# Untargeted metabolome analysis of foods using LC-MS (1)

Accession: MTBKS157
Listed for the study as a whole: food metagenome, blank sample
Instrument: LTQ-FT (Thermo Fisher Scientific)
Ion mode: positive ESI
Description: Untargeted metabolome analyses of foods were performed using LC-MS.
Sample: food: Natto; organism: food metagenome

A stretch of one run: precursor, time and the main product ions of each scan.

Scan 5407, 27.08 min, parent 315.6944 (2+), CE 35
Product m/z, Height
159.073, 149
187.040, 352
300.219, 17
305.881, 13
306.652, 12
331.250, 41
426.338, 12
444.328, 1000

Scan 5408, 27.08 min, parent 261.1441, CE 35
Product m/z, Height
243.080, 1000
244.107, 48

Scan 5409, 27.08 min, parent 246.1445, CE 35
Product m/z, Height
132.007, 16
200.048, 99
210.956, 69
212.096, 17
228.071, 741
229.001, 1000

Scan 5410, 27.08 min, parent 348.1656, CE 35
Product m/z, Height
132.015, 16
132.899, 22
150.013, 127
152.969, 12
153.810, 14
155.066, 27
171.142, 126
175.055, 12
181.027, 22
189.093, 72
199.042, 517
216.974, 1000
247.139, 348
249.204, 39
302.149, 13
304.232, 68
312.229, 25
330.168, 305
338.696, 22
341.372, 16

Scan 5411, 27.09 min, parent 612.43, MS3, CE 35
Product m/z, Height
194.837, 218
226.409, 141
244.175, 109
256.388, 109
295.033, 70
296.253, 384
298.360, 87
301.327, 88
313.326, 291
331.376, 69
339.448, 66
341.336, 87
391.341, 200
408.425, 654
409.546, 200
426.324, 1000
466.449, 472
518.556, 76
525.596, 288
546.582, 102
553.614, 127
559.334, 201
569.518, 75
576.555, 63
577.404, 214
582.417, 183
594.530, 542
595.878, 135

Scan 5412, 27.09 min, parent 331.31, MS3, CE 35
Product m/z, Height
128.910, 35
130.062, 610
147.046, 1000
156.973, 201
185.057, 209
203.106, 162
244.170, 58
282.895, 113
294.857, 325
295.507, 81
301.313, 577
313.316, 760

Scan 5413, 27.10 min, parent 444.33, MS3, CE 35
Product m/z, Height
226.162, 33
244.241, 163
331.353, 29
341.261, 13
408.323, 57
409.396, 32
414.270, 33
426.366, 1000

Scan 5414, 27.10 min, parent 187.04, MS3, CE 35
Product m/z, Height
159.023, 1000

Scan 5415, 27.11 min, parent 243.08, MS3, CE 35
Product m/z, Height
86.054, 12
131.967, 106
197.074, 1000
215.217, 11
225.000, 687

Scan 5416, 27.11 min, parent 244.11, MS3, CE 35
Product m/z, Height
128.819, 15
132.105, 45
133.309, 15
198.078, 1000
199.030, 13
209.322, 23
226.039, 482
227.661, 45
236.581, 69

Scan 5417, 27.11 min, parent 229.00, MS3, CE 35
Product m/z, Height
169.082, 19
183.029, 101
187.018, 469
201.219, 32
210.870, 203
212.140, 1000

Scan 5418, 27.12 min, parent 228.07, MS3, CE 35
Product m/z, Height
182.126, 39
183.000, 14
200.098, 496
211.047, 1000

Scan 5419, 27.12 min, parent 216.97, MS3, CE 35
Product m/z, Height
69.859, 13
115.785, 11
129.973, 20
170.059, 329
171.025, 76
181.921, 13
188.962, 1000
199.066, 817
199.994, 42

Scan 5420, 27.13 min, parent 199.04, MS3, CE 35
Product m/z, Height
69.956, 34
125.089, 57
139.246, 19
152.985, 255
155.045, 25
170.398, 250
171.101, 985
180.979, 1000

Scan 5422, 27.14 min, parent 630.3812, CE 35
Product m/z, Height
187.064, 23
201.171, 37
209.045, 40
226.098, 203
244.163, 604
255.283, 29
256.174, 19
282.322, 30
300.304, 33
313.225, 55
331.260, 636
341.247, 27
359.252, 24
369.262, 67
387.300, 118
408.397, 52
414.431, 21
426.309, 246
444.355, 332
466.366, 42
484.293, 27
543.463, 20
570.089, 17
577.533, 33
594.391, 54
600.442, 115
612.453, 1000
621.740, 20

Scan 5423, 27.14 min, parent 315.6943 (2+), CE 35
Product m/z, Height
159.021, 156
187.059, 333
300.171, 18
305.979, 17
306.685, 15
331.328, 39
426.445, 15
444.299, 1000
445.444, 16

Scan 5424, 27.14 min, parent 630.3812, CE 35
Product m/z, Height
226.141, 214
227.140, 38
244.184, 729
245.255, 69
300.052, 58
301.203, 28
313.312, 59
331.223, 696
332.350, 116
342.100, 29
369.257, 41
387.183, 129
388.313, 32
408.323, 40
426.304, 220
427.478, 52
444.350, 387
445.478, 86
466.392, 41
484.312, 51
577.366, 30
578.452, 29
594.467, 43
595.444, 63
600.452, 126
601.545, 39
612.486, 1000
613.437, 409

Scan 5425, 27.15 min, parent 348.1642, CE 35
Product m/z, Height
133.145, 26
150.063, 100
152.980, 15
155.022, 21
171.102, 159
181.177, 16
189.025, 77
199.077, 545
217.006, 1000
233.128, 10
247.105, 375
249.266, 47
286.263, 11
302.104, 13
304.209, 75
312.203, 20
330.108, 321
330.924, 12
338.977, 14
339.988, 10

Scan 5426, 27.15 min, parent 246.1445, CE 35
Product m/z, Height
131.963, 22
200.155, 92
211.051, 68
212.110, 16
228.062, 773
229.032, 1000

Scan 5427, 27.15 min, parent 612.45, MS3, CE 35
Product m/z, Height
220.217, 35
244.004, 89
250.351, 28
256.166, 135
263.319, 25
276.953, 27
296.366, 127
298.547, 25
301.542, 45
311.265, 46
313.043, 97
323.271, 72
341.104, 32
408.381, 243
414.388, 86
426.317, 1000
466.354, 436
490.490, 47
492.294, 28
496.709, 27
525.275, 38
533.340, 39
535.395, 30
551.548, 40
576.512, 141
582.505, 78
584.307, 48
594.545, 387

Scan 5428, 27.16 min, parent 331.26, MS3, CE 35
Product m/z, Height
130.080, 523
147.086, 665
156.900, 28
171.290, 16
185.048, 224
203.295, 48
225.941, 204
234.059, 70
244.041, 94
277.273, 34
278.253, 103
295.280, 558
301.043, 255
313.223, 1000

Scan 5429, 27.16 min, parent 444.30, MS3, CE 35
Product m/z, Height
226.168, 45
244.195, 144
331.336, 12
341.289, 13
408.295, 59
409.482, 27
414.452, 21
426.300, 1000

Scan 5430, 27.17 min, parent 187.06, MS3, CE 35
Product m/z, Height
159.037, 1000

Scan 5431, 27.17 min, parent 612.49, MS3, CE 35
Product m/z, Height
244.337, 100
256.241, 111
278.186, 44
280.314, 64
296.219, 78
299.556, 67
313.187, 215
323.330, 112
341.284, 299
357.268, 44
408.152, 356
409.459, 115
426.413, 1000
427.407, 159
438.075, 45
450.128, 43
466.368, 344
467.465, 134
513.494, 59
520.625, 62
559.875, 56
576.668, 75
577.441, 167
582.433, 142
583.396, 162
584.602, 43
594.511, 519
595.323, 74

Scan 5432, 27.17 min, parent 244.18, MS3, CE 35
Product m/z, Height
83.990, 44
115.884, 43
129.002, 223
130.049, 34
147.114, 160
181.212, 236
199.132, 30
209.084, 105
226.149, 1000
227.115, 105

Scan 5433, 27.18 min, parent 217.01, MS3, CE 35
Product m/z, Height
70.100, 21
130.033, 20
154.049, 12
170.074, 307
171.083, 107
188.990, 1000
199.045, 853
200.232, 10

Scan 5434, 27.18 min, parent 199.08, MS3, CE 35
Product m/z, Height
60.386, 15
69.881, 47
152.999, 221
155.097, 59
170.494, 104
171.104, 625
181.124, 1000

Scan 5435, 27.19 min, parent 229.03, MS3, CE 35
Product m/z, Height
168.796, 36
183.001, 80
187.039, 358
201.196, 36
210.916, 184
212.007, 1000

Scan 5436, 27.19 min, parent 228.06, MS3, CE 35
Product m/z, Height
181.953, 24
183.067, 18
200.115, 669
211.049, 1000

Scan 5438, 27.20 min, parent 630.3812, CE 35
Product m/z, Height
201.028, 38
226.181, 225
227.164, 50
244.241, 672
245.210, 67
295.323, 39
300.190, 41
301.174, 33
313.249, 56
331.214, 607
332.288, 116
369.134, 56
387.217, 99
388.280, 43
408.356, 40
426.308, 244
427.448, 66
444.328, 409
445.375, 68
466.318, 72
484.268, 54
577.563, 39
594.370, 39
595.304, 31
600.511, 140
601.541, 46
612.418, 1000
613.510, 365
